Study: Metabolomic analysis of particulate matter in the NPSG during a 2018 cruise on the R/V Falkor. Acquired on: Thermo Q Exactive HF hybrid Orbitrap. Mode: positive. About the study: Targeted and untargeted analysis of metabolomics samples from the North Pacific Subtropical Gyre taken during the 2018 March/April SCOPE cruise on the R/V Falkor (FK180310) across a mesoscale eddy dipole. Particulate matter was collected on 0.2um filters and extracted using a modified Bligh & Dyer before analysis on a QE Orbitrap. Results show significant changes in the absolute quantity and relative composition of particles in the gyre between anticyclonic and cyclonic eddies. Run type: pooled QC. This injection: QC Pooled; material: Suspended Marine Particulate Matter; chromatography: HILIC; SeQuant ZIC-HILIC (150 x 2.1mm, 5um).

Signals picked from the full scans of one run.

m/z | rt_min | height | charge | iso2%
125.020 | 19.59 | 5.4e4 | - | -
236.954 | 19.60 | 1.1e5 | - | -
143.040 | 19.63 | 5.4e4 | - | -
223.021 | 19.66 | 6.2e4 | - | -
118.035 | 19.68 | 1.8e5 | - | -
121.966 | 19.68 | 5.8e4 | - | -
303.959 | 19.68 | 5.4e4 | - | -
163.133 | 19.68 | 4.3e4 | - | -
238.951 | 19.72 | 4.4e4 | - | -
368.897 | 19.74 | 6.4e4 | - | -
195.975 | 19.77 | 2.4e5 | - | -
221.024 | 19.77 | 2.2e5 | - | -
237.001 | 19.77 | 8.2e4 | - | -
154.948 | 19.77 | 6.8e4 | - | -
223.987 | 19.78 | 1.4e5 | - | -
239.965 | 19.80 | 7.7e4 | - | -
311.967 | 19.80 | 4.4e4 | - | -
179.997 | 19.82 | 1.2e5 | - | -
267.977 | 19.82 | 1.0e5 | - | -
289.959 | 19.82 | 8.4e4 | - | -
95.050 | 19.82 | 6.4e4 | - | -
94.547 | 19.83 | 3.0e5 | - | -
221.987 | 19.83 | 1.3e5 | - | -
222.953 | 19.83 | 1.2e5 | - | -
178.963 | 19.83 | 1.1e5 | - | -
290.922 | 19.83 | 4.5e4 | - | -
179.011 | 19.85 | 1.1e5 | - | -
222.025 | 19.85 | 5.0e4 | - | -
164.034 | 19.86 | 1.1e5 | - | -
78.956 | 19.86 | 6.5e4 | - | -
220.920 | 19.88 | 1.8e5 | - | -
261.946 | 19.88 | 1.5e5 | - | -
245.969 | 19.88 | 8.7e4 | - | -
260.912 | 19.89 | 2.5e5 | - | -
286.925 | 19.89 | 1.4e5 | - | -
288.924 | 19.89 | 1.3e5 | - | -
80.980 | 19.89 | 1.3e5 | - | -
150.001 | 19.89 | 1.2e5 | - | -
132.965 | 19.89 | 4.5e4 | - | -
94.546 | 19.91 | 2.9e5 | - | -
218.956 | 19.91 | 1.8e5 | - | -
165.012 | 19.91 | 1.6e5 | - | -
376.878 | 19.91 | 1.5e5 | - | -
310.906 | 19.91 | 1.3e5 | - | -
187.978 | 19.92 | 1.3e5 | - | -
90.526 | 19.92 | 5.5e4 | - | -
327.918 | 19.92 | 4.8e4 | - | -
297.131 | 19.92 | 4.7e4 | - | -
174.947 | 19.94 | 1.5e5 | - | -
290.269 | 19.94 | 5.0e4 | - | -
343.174 | 19.94 | 4.5e4 | - | -
327.179 | 19.94 | 4.3e4 | - | -
140.017 | 19.95 | 1.4e5 | - | -
285.961 | 19.95 | 8.4e4 | - | -
378.877 | 19.95 | 7.1e4 | - | -
366.877 | 19.95 | 6.8e4 | - | -
220.953 | 19.95 | 4.9e4 | - | -
350.899 | 19.97 | 3.5e5 | - | -
160.965 | 19.97 | 3.3e5 | - | -
326.884 | 19.97 | 1.4e5 | - | -
392.856 | 19.97 | 1.3e5 | - | -
335.979 | 19.97 | 5.3e4 | - | -
215.973 | 19.97 | 5.2e4 | - | -
416.871 | 19.98 | 3.6e5 | - | -
177.977 | 19.98 | 9.0e4 | - | -
149.117 | 19.98 | 8.1e4 | - | -
165.031 | 19.99 | 1.3e5 | - | -
352.897 | 19.99 | 1.2e5 | - | -
396.865 | 19.99 | 1.1e5 | - | -
189.958 | 19.99 | 9.9e4 | - | -
230.917 | 19.99 | 7.5e4 | - | -
206.915 | 20.01 | 7.1e4 | - | -
94.546 | 20.02 | 3.4e5 | - | -
477.838 | 20.02 | 7.1e4 | - | -
121.967 | 20.02 | 7.1e4 | - | -
138.983 | 20.02 | 6.9e4 | - | -
180.940 | 20.02 | 6.2e4 | - | -
214.939 | 20.04 | 3.6e5 | - | -
227.971 | 20.04 | 2.5e5 | - | -
80.949 | 20.04 | 1.5e5 | - | -
285.928 | 20.04 | 1.5e5 | - | -
313.997 | 20.04 | 1.4e5 | - | -
418.869 | 20.04 | 1.3e5 | - | -
351.900 | 20.04 | 1.1e5 | - | -
120.941 | 20.04 | 1.0e5 | - | -
161.966 | 20.04 | 6.4e4 | - | -
148.967 | 20.05 | 1.6e5 | - | -
458.828 | 20.05 | 1.1e5 | - | -
188.948 | 20.05 | 1.0e5 | - | -
417.872 | 20.05 | 9.5e4 | - | -
480.849 | 20.05 | 9.3e4 | - | -
152.047 | 20.05 | 7.7e4 | - | -
369.188 | 20.05 | 7.2e4 | - | -
82.946 | 20.05 | 6.4e4 | - | -
315.937 | 20.05 | 5.3e4 | - | -
106.972 | 20.07 | 3.5e5 | - | -
254.914 | 20.07 | 2.2e5 | - | -
65.020 | 20.07 | 1.0e5 | - | -
271.115 | 20.07 | 1.0e5 | - | -
196.941 | 20.07 | 6.2e4 | - | -
